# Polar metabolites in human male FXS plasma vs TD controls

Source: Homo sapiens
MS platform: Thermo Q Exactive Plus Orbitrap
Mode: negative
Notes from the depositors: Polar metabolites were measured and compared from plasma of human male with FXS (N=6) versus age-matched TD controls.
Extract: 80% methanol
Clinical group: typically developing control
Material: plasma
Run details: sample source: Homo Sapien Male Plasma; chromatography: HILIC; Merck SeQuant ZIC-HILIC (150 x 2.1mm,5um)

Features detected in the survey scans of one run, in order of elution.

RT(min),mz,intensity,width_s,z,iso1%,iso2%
1.94,266.889,1.8e5,6,-,-,-
1.94,549.381,1.6e5,11,-,-,-
1.94,459.312,1.6e5,13,-,-,-
1.94,409.333,1.4e5,10,-,-,-
1.94,223.028,1.3e5,14,-,-,-
1.94,405.301,1.3e5,17,-,-,-
1.94,234.983,1.3e5,4,-,-,-
1.94,275.023,1.2e5,6,-,-,-
1.94,407.317,1.2e5,14,-,-,-
1.94,241.682,1.2e5,10,-,-,-
1.94,470.357,1.1e5,6,-,-,-
1.94,564.436,9.8e4,7,-,-,-
1.94,497.168,9.8e4,9,-,-,-
1.94,441.323,7.7e4,6,-,-,-
1.94,581.443,7.2e4,7,-,-,-
1.94,353.233,7.0e4,7,-,-,-
1.94,469.318,6.8e4,13,-,-,-
1.96,239.085,3.2e5,7,-,-,-
1.96,211.024,3.1e5,9,-,-,-
1.96,816.541,2.5e5,14,-,-,-
1.96,275.195,2.2e5,10,-,-,-
1.96,447.313,2.0e5,17,-,-,-
1.96,252.173,1.8e5,14,-,-,-
1.96,122.024,1.6e5,7,-,-,-
1.96,264.891,1.6e5,7,-,-,-
1.96,436.351,1.1e5,6,-,-,-
1.96,872.599,1.1e5,6,-,-,-
1.96,507.369,4.9e5,15,1,32,-
1.96,240.173,4.2e5,13,2,35,-
1.96,389.270,3.6e5,11,-,-,-
1.96,239.075,3.1e5,7,-,-,-
1.96,393.302,2.4e5,11,-,-,-
1.96,239.060,2.0e5,18,-,-,-
1.96,425.328,1.8e5,14,-,-,-
1.96,465.323,1.7e5,16,-,-,-
1.96,422.336,1.7e5,11,-,-,-
1.96,433.296,1.6e5,14,-,-,-
1.96,696.470,1.4e5,17,-,-,-
1.96,525.380,1.3e5,14,-,-,-
1.96,265.181,1.1e5,14,-,-,-
1.96,395.317,9.3e4,11,-,-,-
1.96,421.296,9.0e4,11,-,-,-
1.96,503.338,7.8e4,6,-,-,-
1.96,477.162,7.8e4,6,-,-,-
1.98,435.312,5.6e5,14,1,35,-
1.98,205.159,4.9e5,17,-,-,-
1.98,239.165,4.7e5,13,2,25,-
1.98,477.322,2.4e5,16,1,38,-
1.98,217.152,2.3e5,11,-,-,-
1.98,480.341,2.0e5,17,-,-,-
1.98,244.138,1.9e5,8,-,-,-
1.98,213.186,1.7e5,10,-,-,-
1.98,227.038,1.5e5,6,-,-,-
1.98,280.622,1.4e5,6,-,-,-
1.98,377.270,1.3e5,17,-,-,-
1.99,371.190,6.5e5,9,1,20,-
1.99,365.270,6.2e5,14,1,24,-
1.99,269.140,4.1e5,9,-,-,-
1.99,407.281,2.9e5,11,-,-,-
1.99,383.154,2.7e5,8,-,-,-
1.99,415.322,2.4e5,11,1,32,-
1.99,614.456,2.3e5,16,-,-,-
1.99,441.359,2.0e5,16,-,-,-
1.99,363.254,1.9e5,14,-,-,-
1.99,409.296,1.8e5,18,-,-,-
1.99,451.307,1.7e5,17,-,-,-
1.99,411.312,1.6e5,13,-,-,-
1.99,497.349,1.4e5,16,-,-,-
1.99,319.265,1.4e5,13,-,-,-
1.99,405.265,1.3e5,17,-,-,-
1.99,423.312,1.2e5,14,-,-,-
1.99,256.229,1.2e5,7,-,-,-
1.99,345.280,1.2e5,14,-,-,-
1.99,418.305,1.1e5,6,-,-,-
1.99,499.364,8.8e4,10,-,-,-
1.99,387.254,8.1e4,20,-,-,-
2.01,202.073,4.1e5,13,-,-,-
2.01,182.130,3.7e5,17,-,-,-
2.01,158.046,3.1e5,9,-,-,-
2.01,228.089,3.0e5,7,-,-,-
2.01,161.082,3.0e5,9,-,-,-
2.01,505.354,2.9e5,14,-,-,-
2.01,212.094,2.8e5,11,-,-,-
2.01,162.078,2.7e5,10,-,-,-
2.01,120.019,2.6e5,14,-,-,-
2.01,89.013,2.6e5,9,-,-,-
2.01,107.037,2.5e5,7,-,-,-
2.01,76.003,2.3e5,9,-,-,-
2.01,158.071,2.3e5,10,-,-,-
2.01,164.046,2.2e5,10,-,-,-
2.01,164.082,2.2e5,7,-,-,-
2.01,191.057,2.1e5,14,-,-,-
2.01,197.154,2.0e5,13,-,-,-
2.01,221.009,1.9e5,7,-,-,-
2.01,234.064,1.0e5,4,-,-,-
2.01,510.253,1.0e5,9,-,-,-
2.01,642.487,9.7e4,18,-,-,-
2.01,390.274,8.6e4,11,-,-,-
2.01,487.328,7.5e4,7,-,-,-
2.01,367.286,7.3e4,14,-,-,-
2.03,195.138,5.8e5,16,-,-,-
2.03,256.101,5.1e5,9,-,-,-
2.03,187.133,3.2e5,11,-,-,-
2.03,245.067,1.9e5,10,-,-,-
2.03,185.154,1.5e5,7,-,-,-
2.03,212.111,1.4e5,6,-,-,-
2.03,512.269,1.6e5,9,-,-,-
2.03,617.475,1.3e5,13,-,-,-
2.03,615.460,9.3e4,14,-,-,-
2.05,183.138,5.8e5,10,-,-,-
2.05,453.323,4.5e5,12,1,29,-
2.05,763.562,3.6e5,20,-,-,-
2.05,313.120,2.6e5,9,-,-,-
2.05,761.547,2.4e5,14,-,-,-
2.05,211.134,1.8e5,13,-,-,-
2.05,177.055,1.7e5,7,-,-,-
2.05,735.531,1.6e5,9,-,-,-
2.05,174.022,1.6e5,27,-,-,-
2.05,82.945,8.0e4,6,-,-,-
2.06,429.301,4.5e5,10,1,29,-
2.06,253.145,1.9e5,11,-,-,-
2.06,526.295,1.7e5,11,-,-,-
2.06,588.440,1.5e5,14,-,-,-
2.06,341.270,1.1e5,10,-,-,-
2.06,263.023,8.0e4,6,-,-,-
2.08,157.086,4.9e5,9,-,-,-
2.08,213.149,2.4e5,10,-,-,-
2.08,226.157,1.8e5,12,-,-,-
2.08,337.239,1.2e5,30,-,-,-
2.08,253.018,8.0e4,7,-,-,-
2.08,395.208,2.5e5,8,-,-,-
2.08,339.254,1.9e5,16,-,-,-
2.08,597.305,1.5e5,9,-,-,-
2.08,351.254,1.2e5,18,-,-,-
2.08,353.270,9.4e4,13,-,-,-
2.08,599.321,8.9e4,10,-,-,-
2.08,464.314,8.0e4,13,-,-,-
2.10,229.017,3.4e5,9,-,-,-
2.10,616.472,2.7e5,21,-,-,-
2.10,183.102,2.5e5,10,-,-,-
2.10,764.565,1.4e5,20,-,-,-
2.11,449.255,5.3e5,10,1,29,-
2.11,619.289,5.2e5,10,1,32,-
2.11,498.291,3.6e5,10,-,-,-
2.11,457.318,2.3e5,10,1,24,-
2.11,542.326,2.0e5,11,1,31,-
2.11,329.233,1.2e5,14,-,-,-
2.11,502.296,1.2e5,11,-,-,-
2.11,393.192,9.3e4,7,-,-,-
2.11,355.249,6.9e4,14,-,-,-
2.13,165.040,7.1e5,10,-,-,-
2.13,167.107,6.6e5,13,-,-,-
2.13,199.006,5.6e5,9,-,-,-
2.13,595.289,4.1e5,10,-,-,-
2.13,121.101,3.2e5,10,-,-,-
2.13,499.293,2.0e5,10,-,-,-
2.13,385.169,1.8e5,9,-,-,-
2.13,273.134,7.5e4,16,-,-,-
2.13,225.069,7.1e5,10,-,-,-
2.13,628.326,3.2e5,13,1,35,-
2.13,223.007,2.6e5,8,-,-,-
2.13,497.276,1.9e5,10,-,-,-
2.13,481.236,1.2e5,13,-,-,-
2.13,498.264,1.2e5,10,-,-,-
2.13,496.282,9.2e4,10,-,-,-
2.13,623.453,7.3e4,20,-,-,-
2.13,379.286,6.6e4,9,-,-,-
2.13,485.267,6.5e4,7,-,-,-
2.13,625.469,6.4e4,14,-,-,-
2.15,480.310,7.2e5,14,1,26,-
2.15,463.284,4.0e5,10,-,-,-
2.15,191.107,3.1e5,10,-,-,-
2.15,522.357,2.8e5,14,-,-,-
2.15,212.074,1.6e5,325,-,-,-
2.15,149.096,1.6e5,11,-,-,-
2.15,155.070,1.5e5,11,-,-,-
2.15,222.113,1.1e5,7,-,-,-
2.15,226.067,8.6e4,4,-,-,-
2.15,353.234,7.2e4,20,-,-,-
2.15,221.082,7.1e4,4,-,-,-
2.15,457.236,6.7e5,10,1,27,-
2.15,606.343,6.0e5,10,1,37,12
2.15,568.362,1.6e5,14,1,33,-
2.15,630.342,1.5e5,11,-,-,-
2.15,492.310,1.4e5,13,-,-,-
2.15,579.341,1.4e5,11,-,-,-
2.15,596.293,1.2e5,10,-,-,-
2.15,436.283,1.1e5,10,-,-,-
2.15,385.239,1.1e5,10,-,-,-
2.15,494.266,7.6e4,9,-,-,-
2.15,460.292,6.4e4,6,-,-,-
2.17,135.044,6.9e5,11,-,-,-
2.17,187.062,4.6e5,7,-,-,-
2.17,479.299,3.2e5,11,-,-,-
2.17,488.278,2.4e5,10,1,37,-
2.17,564.331,2.3e5,11,1,36,-
2.17,204.088,1.8e5,14,-,-,-
2.17,483.252,1.6e5,11,1,50,-
2.17,136.039,1.5e5,43,-,-,-
2.17,258.118,1.2e5,9,-,-,-
